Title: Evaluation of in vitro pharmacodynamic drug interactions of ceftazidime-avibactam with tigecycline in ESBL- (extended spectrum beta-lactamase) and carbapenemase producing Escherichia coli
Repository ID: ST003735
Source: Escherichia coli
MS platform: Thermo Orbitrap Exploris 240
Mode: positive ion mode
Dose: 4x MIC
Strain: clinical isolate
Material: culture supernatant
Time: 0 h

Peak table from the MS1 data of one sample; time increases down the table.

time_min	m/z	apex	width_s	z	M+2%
1.87	137.1071	1.6e6	6	-	-
1.87	122.0729	1.6e6	4	-	-
1.87	419.1807	1.5e6	9	1	-
1.87	523.2575	7.2e5	5	-	-
1.87	133.0316	7.2e5	122	-	-
1.87	350.2066	7.2e5	19	-	-
1.87	125.1071	6.3e5	6	-	-
1.87	352.1321	6.0e5	8	-	-
1.88	463.2884	1.9e6	15	1	-
1.88	101.1071	1.6e6	6	-	-
1.88	602.2842	9.3e5	8	1	-
1.88	378.1483	6.5e5	5	-	-
1.90	479.2623	9.9e5	15	1	-
1.90	149.1071	9.8e5	7	-	-
1.90	400.2549	8.6e5	8	-	-
1.90	691.4492	7.8e5	9	-	-
1.90	631.4376	6.6e5	20	-	-
1.90	251.1406	6.1e5	14	-	-
1.91	323.1385	1.6e6	7	1	-
1.91	195.0761	1.5e6	6	-	-
1.91	212.1027	1.0e6	6	-	-
1.91	564.3017	9.4e5	6	-	-
1.93	320.1236	5.3e6	6	1	-
1.93	245.1493	5.0e6	13	1	10
1.93	105.0697	4.5e6	5	1	-
1.93	122.0962	4.3e6	5	-	-
1.93	473.2751	2.5e6	11	1	-
1.93	302.1131	2.0e6	6	-	-
1.93	317.1338	1.4e6	17	-	-
1.93	374.2282	1.0e6	20	-	-
1.93	470.2967	1.0e6	55	1	-
1.93	471.2807	6.3e5	10	-	-
1.94	340.1862	4.3e6	15	1	-
1.94	227.1024	3.7e6	7	1	7
1.94	199.1439	2.7e6	64	1	-
1.94	471.2443	2.4e6	26	1	-
1.94	782.5367	2.0e6	15	-	-
1.94	360.2124	2.0e6	89	-	-
1.94	784.5531	1.8e6	19	1	-
1.94	487.3119	1.5e6	14	-	-
1.94	582.3120	1.1e6	10	1	-
1.94	507.2418	1.0e6	9	-	-
1.94	378.2382	9.9e5	9	-	-
1.94	473.2961	9.8e5	11	1	-
1.94	228.4166	9.1e5	24	-	-
1.94	403.1496	7.9e5	11	-	-
1.94	562.2500	6.9e5	5	-	-
1.94	253.1568	6.7e5	9	-	-
1.96	584.3643	4.8e6	8	1	-
1.96	317.2259	3.2e6	29	-	-
1.96	681.4165	9.7e5	11	1	-
1.96	305.1703	8.8e5	12	-	-
1.96	615.3586	8.0e5	17	-	-
1.96	558.3488	7.2e5	13	-	-
1.98	175.0863	9.1e5	6	-	-
1.98	315.2102	7.4e5	15	-	-
1.98	201.1595	6.7e5	8	-	-
1.99	72.0806	2.6e6	16	-	-
1.99	590.3293	9.3e5	15	-	-
1.99	244.2017	5.8e5	8	-	-
2.02	120.0806	1.7e6	13	-	-
2.02	344.2386	9.0e5	9	-	-
2.04	440.1811	1.3e6	9	1	-
2.04	298.1757	1.1e6	10	-	-
2.04	314.1708	9.0e5	14	-	-
2.04	346.1428	6.5e5	15	-	-
2.04	226.1185	6.2e5	7	-	-
2.05	323.1387	1.3e6	7	1	-
2.05	273.1265	9.1e5	10	-	-
2.05	113.1071	7.0e5	11	-	-
2.05	339.1659	6.2e5	26	-	-
2.07	76.3894	9.7e5	4	-	-
2.07	97.0759	8.9e5	5	-	-
2.07	675.4637	7.9e5	12	-	-
2.07	231.1622	5.8e5	15	-	-
2.09	199.1803	6.4e6	11	1	-
2.09	588.4321	5.9e6	12	1	-
2.09	671.4693	5.4e6	13	1	12
2.09	345.2512	2.2e6	11	-	-
2.09	719.4689	2.0e6	7	1	-
2.09	371.2072	6.2e5	8	-	-
2.09	86.0640	5.9e5	8	-	-
2.10	659.4692	5.6e6	14	1	8
2.10	709.4822	4.1e6	7	1	10
2.10	366.2358	3.6e6	11	1	-
2.10	293.1129	3.1e6	5	-	-
2.10	382.2099	2.7e6	10	1	-
2.10	86.0947	2.3e6	12	-	-
2.10	165.1020	2.2e6	7	1	-
2.10	130.0860	1.0e6	23	-	-
2.10	725.4559	1.0e6	6	1	-
2.10	679.4372	7.7e5	10	1	-
2.10	342.2222	7.7e5	19	-	-
2.10	608.4005	6.0e5	15	-	-
2.12	574.4169	4.6e6	11	1	10
2.12	585.4326	9.4e5	8	-	-
2.12	606.3864	8.2e5	14	1	-
2.12	326.2434	7.6e5	9	-	-
2.12	247.1109	7.5e5	10	-	-
2.12	717.4531	6.1e5	14	-	-
2.13	213.1596	5.8e6	10	1	-
2.13	185.1646	2.7e6	12	-	-
2.13	344.2648	2.1e6	7	-	-
2.13	212.1027	1.1e6	6	-	-
2.13	714.4270	7.6e5	9	-	-
2.13	231.1759	7.3e5	7	-	-
2.15	707.4667	1.9e6	9	1	-
2.15	419.1808	1.8e6	8	1	-
2.15	120.0796	1.1e6	5	-	-
2.16	211.1439	2.3e6	43	-	-
2.16	342.2489	1.7e6	9	-	-
2.16	380.1942	1.1e6	13	-	-
2.16	277.1216	1.0e6	9	-	-
2.16	135.0915	1.0e6	6	-	-
2.16	269.1857	9.6e5	7	-	-
2.16	123.0915	9.3e5	13	-	-
2.16	231.1627	7.4e5	17	-	-
2.18	70.0638	2.4e6	14	-	-
2.18	622.4163	2.1e6	14	1	-
2.18	183.1490	1.3e6	13	-	-
2.18	170.0810	1.1e6	12	-	-
2.18	228.4167	7.8e5	16	-	-
2.18	251.1410	7.6e5	29	-	-
2.19	392.1812	2.3e6	13	1	-
2.19	364.2203	1.6e6	12	-	-
2.19	705.4512	1.1e6	7	1	-
2.19	365.2064	6.1e5	19	-	-
2.21	669.4533	5.3e6	10	-	-
2.21	657.4534	4.3e6	13	1	-
2.21	343.2356	2.0e6	10	-	-
2.21	592.3809	1.9e6	12	1	-
2.21	712.4111	1.5e6	8	1	-
2.21	456.2337	1.5e6	12	1	-
2.21	102.1024	1.1e6	7	-	-
2.21	780.5211	9.1e5	12	1	-
2.21	673.4484	8.0e5	9	-	-
2.21	369.2128	7.0e5	14	-	-
2.21	571.3885	6.3e5	9	-	-
2.22	279.1588	7.1e5	6	-	-
2.24	72.0806	3.0e6	15	-	-
2.24	120.0807	2.9e6	13	1	-
2.24	306.1443	1.3e6	13	-	-
2.26	289.1542	3.5e6	7	-	-
2.26	408.2489	2.1e6	9	1	-
2.26	570.3852	1.7e6	10	-	-
2.26	594.3842	6.7e5	6	-	-
2.26	557.3325	6.0e5	7	-	-
2.26	497.2420	5.8e5	8	-	-
2.27	649.3431	2.1e6	8	1	-
2.27	670.4568	1.7e6	12	-	-
2.27	768.5215	1.3e6	7	-	-
2.27	342.2274	1.3e6	10	-	-
2.27	271.1650	9.6e5	12	-	-
2.27	215.1024	8.3e5	14	-	-
2.27	280.1672	6.8e5	9	-	-
2.27	303.1699	6.7e5	9	-	-
2.29	514.3228	1.9e6	27	1	-
2.29	219.0795	1.6e6	9	-	-
2.29	410.1705	1.1e6	8	1	-
2.29	289.1391	1.1e6	6	-	-
2.29	74.0599	8.4e5	155	-	-
2.29	408.2599	8.0e5	16	-	-
2.30	482.2966	1.3e6	12	1	-
2.30	231.1624	1.3e6	10	-	-
2.30	231.1771	1.1e6	23	-	-
2.30	539.2856	6.5e5	9	-	-
2.30	229.1604	6.1e5	21	-	-
2.32	72.0806	3.2e6	4	-	-
2.32	300.1549	1.6e6	13	-	-
2.33	601.3433	1.9e6	18	-	-
2.35	377.1450	8.1e5	6	-	-
2.36	139.0500	3.3e6	7	1	-
2.36	303.1910	6.6e5	9	-	-
2.36	403.1529	6.4e5	12	-	-
2.36	327.1910	6.1e5	23	-	-
2.38	505.3014	5.6e6	12	1	6
2.38	70.0650	3.2e6	7	-	-
2.38	277.1178	2.6e6	13	1	-
2.38	378.2382	9.7e5	12	-	-
2.38	337.2228	9.4e5	22	-	-
2.38	449.2729	8.3e5	13	-	-
2.38	602.3466	6.1e5	15	-	-
2.38	356.2651	5.8e5	11	-	-
2.39	657.3959	1.7e6	18	-	-
2.39	754.5057	1.7e6	9	1	-
2.39	599.3275	1.0e6	16	1	-
2.39	87.0995	8.4e5	9	-	-
2.39	677.4339	7.4e5	12	-	-
2.41	120.0806	1.2e6	8	-	-
2.41	74.0963	8.5e5	8	-	-
2.41	604.3330	7.4e5	10	1	-
2.41	505.2285	6.8e5	21	-	-
2.41	618.3486	6.8e5	7	-	-
2.41	553.2285	6.8e5	10	-	-
2.41	374.1705	6.7e5	10	-	-
2.41	562.3802	6.3e5	22	1	-
2.43	521.2963	1.2e6	7	1	-
2.43	251.1429	9.6e5	6	-	-
2.44	132.1017	5.9e6	5	-	-
2.44	86.0947	2.2e6	22	-	-
2.44	550.2862	2.0e6	7	1	-
2.44	306.1080	1.9e6	6	1	-
2.44	288.0974	1.7e6	6	-	-
2.44	405.1653	1.4e6	11	-	-
2.44	621.3228	1.3e6	19	-	-
2.44	360.1929	1.2e6	15	-	-
2.44	698.3952	9.7e5	12	1	-
2.44	333.2210	9.6e5	28	-	-
2.44	203.1388	6.0e5	62	-	-
2.46	246.1830	4.0e6	20	-	-
2.46	572.4007	3.8e6	9	1	-
2.46	560.4009	2.2e6	22	-	-
2.46	489.3637	1.9e6	9	1	-
2.46	61.2968	1.2e6	20	-	-
2.46	228.4172	9.0e5	7	-	-
2.46	209.1282	8.8e5	16	-	-
2.46	377.2261	8.3e5	11	-	-
2.46	525.3751	7.8e5	7	-	-
2.46	173.1282	7.6e5	43	-	-
2.46	323.1384	7.6e5	7	-	-
2.46	559.3886	7.2e5	6	-	-
2.46	659.4324	6.6e5	24	-	-
2.46	426.3070	6.2e5	7	-	-
2.47	305.1492	1.3e6	8	-	-
2.47	544.3333	1.2e6	23	-	-
2.47	537.3750	7.8e5	7	1	-
2.47	153.1020	6.0e5	10	-	-
2.49	199.1803	2.3e6	14	-	-
2.49	358.2081	1.3e6	7	1	-
2.49	245.1698	9.3e5	12	-	-
2.50	376.2226	3.0e6	11	-	-
2.50	245.1966	2.0e6	13	-	-
2.50	87.0996	1.2e6	7	-	-
2.50	576.3957	8.2e5	15	-	-
2.50	511.3593	5.8e5	6	-	-
2.52	245.1321	1.2e6	8	-	-
2.52	658.3994	7.1e5	15	-	-
2.53	245.1994	9.1e5	17	-	-
2.53	89.0418	8.6e5	6	-	-
2.53	228.4186	7.4e5	14	-	-
2.53	561.4043	6.8e5	16	-	-
2.55	118.1224	1.6e6	8	-	-
2.55	574.4166	1.5e6	13	1	-
2.55	392.1923	1.4e6	7	-	-
2.55	120.0806	1.2e6	6	-	-
2.55	566.3654	1.0e6	39	1	-
2.55	580.3814	7.0e5	11	1	-
2.57	570.3487	7.5e5	15	-	-
2.58	227.1388	3.0e6	14	1	22
2.58	558.3854	1.5e6	18	-	-
2.58	251.1403	1.3e6	13	-	-
2.60	268.1289	3.0e6	9	1	-
2.60	740.4902	2.3e6	11	1	-
2.60	251.1585	1.8e6	35	-	-
2.60	132.0653	1.4e6	196	-	-
2.60	461.2729	1.3e6	20	-	-
2.60	468.2446	1.0e6	14	-	-
2.60	851.5577	6.1e5	8	-	-
2.61	245.1791	3.9e6	10	-	-
2.61	252.1473	3.1e6	36	-	-
2.61	228.1705	1.3e6	12	-	-
2.61	306.1080	9.3e5	7	-	-
2.61	258.1443	7.7e5	20	-	-
2.61	477.2465	7.3e5	14	-	-
2.61	288.0976	6.4e5	6	-	-
2.63	251.1416	1.6e6	18	-	-
2.63	328.2074	1.1e6	15	-	-
2.63	245.1720	8.7e5	7	-	-
2.63	231.1582	6.5e5	13	-	-
2.64	715.4222	9.8e5	22	1	-
2.64	498.3279	6.6e5	12	-	-
2.66	70.0650	3.6e6	52	-	-
2.66	287.1597	1.8e6	38	-	-
2.66	328.2121	1.6e6	15	-	-
2.66	183.1126	1.5e6	15	1	-
2.66	644.4411	1.2e6	31	-	-
2.67	578.3653	3.2e6	21	1	18
2.67	385.2804	1.3e6	9	-	-
2.67	254.1171	9.5e5	20	-	-
2.67	186.1023	6.0e5	8	-	-
2.67	677.4197	5.9e5	10	-	-
2.69	293.1128	3.1e6	12	1	-
2.69	766.5056	2.6e6	14	1	9
2.69	366.1785	1.2e6	15	-	-
2.69	231.1623	1.2e6	9	-	-
2.69	259.1107	7.6e5	10	-	-
2.71	457.2287	2.2e6	11	1	-
2.71	300.1550	1.7e6	23	-	-
2.71	169.1334	8.3e5	16	-	-
2.71	613.3431	8.2e5	12	-	-
2.72	229.1181	5.0e6	15	1	-
2.72	556.3696	2.1e6	29	-	-
2.72	328.2347	1.2e6	15	-	-
2.72	320.1635	8.8e5	96	-	-
2.74	643.4378	2.8e6	34	-	-
2.74	330.2290	2.7e6	16	-	-
2.74	329.2198	2.2e6	14	-	-
2.74	627.3700	6.8e5	14	1	-
2.74	328.2394	6.4e5	11	-	-
2.74	121.0758	5.8e5	7	-	-
2.74	530.3176	5.7e5	22	-	-
2.75	403.1531	8.8e5	11	-	-
2.77	326.1706	1.4e6	19	1	-
2.77	163.1227	6.1e5	7	-	-
2.78	120.0806	1.5e6	10	-	-
2.78	521.2234	9.2e5	10	1	-
2.78	696.3800	6.7e5	14	-	-
2.80	325.1754	2.6e6	19	1	11
2.80	166.0721	8.7e5	7	-	-
2.80	233.1739	6.6e5	15	-	-
2.81	360.1952	4.9e6	12	1	-
2.81	647.3275	1.2e6	10	1	-
2.81	539.3180	1.2e6	15	1	-
2.81	231.1761	1.2e6	13	-	-
2.81	578.3179	9.3e5	7	1	-
2.81	280.1673	8.4e5	10	-	-
2.81	229.1483	8.3e5	15	-	-
2.81	557.3730	6.7e5	28	-	-
2.81	619.3074	6.7e5	12	-	-
2.81	687.4093	6.3e5	13	1	-
2.81	653.3858	6.3e5	18	-	-
2.81	87.0996	6.2e5	20	-	-
2.81	61.0395	6.1e5	7	-	-
2.83	245.1494	1.3e6	24	-	-
2.83	749.4066	1.2e6	9	1	-
2.83	328.2355	9.7e5	6	-	-
2.83	594.3850	8.5e5	8	-	-
2.84	166.0861	4.6e6	36	-	-
2.86	100.0755	2.0e6	74	-	-
2.86	124.0391	9.4e5	18	-	-
2.86	251.1613	7.1e5	15	-	-
2.87	306.1081	1.7e6	7	1	-
2.89	288.0976	7.5e5	6	-	-
2.89	394.1793	5.9e5	13	-	-
2.91	472.2481	1.9e6	26	-	-
2.91	247.1188	1.4e6	18	1	-
2.91	156.1130	1.1e6	9	-	-
2.92	231.1625	1.5e6	28	-	-
2.92	229.1470	1.3e6	31	-	-
2.92	164.0705	7.5e5	8	-	-
2.92	272.1390	6.0e5	11	-	-
2.92	427.3023	5.8e5	16	-	-
2.95	558.3276	1.8e6	21	1	-
2.95	721.3866	1.5e6	16	1	-
2.95	721.4485	9.2e5	11	-	-
2.95	677.4216	7.1e5	11	-	-
2.95	228.4174	6.1e5	19	-	-
2.97	644.3757	2.0e6	10	1	-
2.97	251.1432	1.3e6	4	-	-
2.97	607.3803	9.2e5	18	1	-
2.97	741.4283	9.1e5	9	1	30
2.98	408.2490	7.0e6	10	1	5
2.98	350.2072	5.4e6	11	1	-
2.98	261.0901	3.5e6	17	-	-
2.98	735.3911	9.9e5	11	1	-
2.98	265.1446	9.7e5	7	-	-
3.00	240.1017	5.8e6	12	1	-
3.00	120.0807	3.4e6	16	1	-
3.00	265.1454	1.1e6	7	-	-
3.00	245.1283	1.1e6	8	-	-
3.00	580.3702	9.9e5	11	1	-
3.00	378.2132	9.6e5	25	-	-
3.00	513.2676	6.8e5	13	1	-
3.00	521.1728	6.5e5	13	1	-
3.01	445.3017	2.4e6	13	1	-
3.01	701.4070	1.2e6	25	-	-
3.01	658.3783	1.0e6	6	-	-
3.01	206.1174	6.7e5	10	-	-
3.03	85.0759	1.4e6	8	-	-
3.03	209.1283	9.5e5	15	-	-
3.03	362.2106	7.5e5	14	1	-
3.03	219.1490	6.7e5	14	-	-
3.03	266.1510	6.5e5	13	-	-
3.03	787.4590	6.4e5	6	1	-
3.03	416.2151	5.9e5	12	-	-
3.04	622.3801	1.9e6	12	1	-
3.04	385.2806	8.7e5	11	-	-
3.04	624.3964	8.2e5	12	1	-
3.04	699.3909	8.2e5	22	1	-
3.04	235.1439	7.6e5	11	-	-
3.04	286.1375	6.4e5	15	-	-
3.09	285.1342	3.5e6	17	-	-
3.09	525.2701	2.3e6	17	1	-
3.09	189.1020	6.9e5	9	-	-
3.11	396.1948	1.5e6	13	1	-
3.11	174.1235	5.9e5	10	-	-
3.12	287.1709	3.4e6	9	1	-
3.12	556.3332	1.2e6	15	-	-
3.12	312.1914	7.8e5	31	-	-
3.12	425.2754	6.1e5	29	-	-
3.15	227.1251	5.8e5	11	-	-
3.17	273.1440	5.9e5	21	-	-
3.18	415.2547	1.8e6	29	1	-
3.18	342.2132	1.5e6	12	1	-
3.18	229.1469	1.3e6	16	-	-
3.20	357.1652	1.8e6	13	1	-
3.20	231.1620	1.7e6	13	-	-
3.20	104.0527	1.6e6	10	-	-
3.20	429.2814	1.3e6	15	1	19
3.23	120.0806	1.5e6	9	-	-
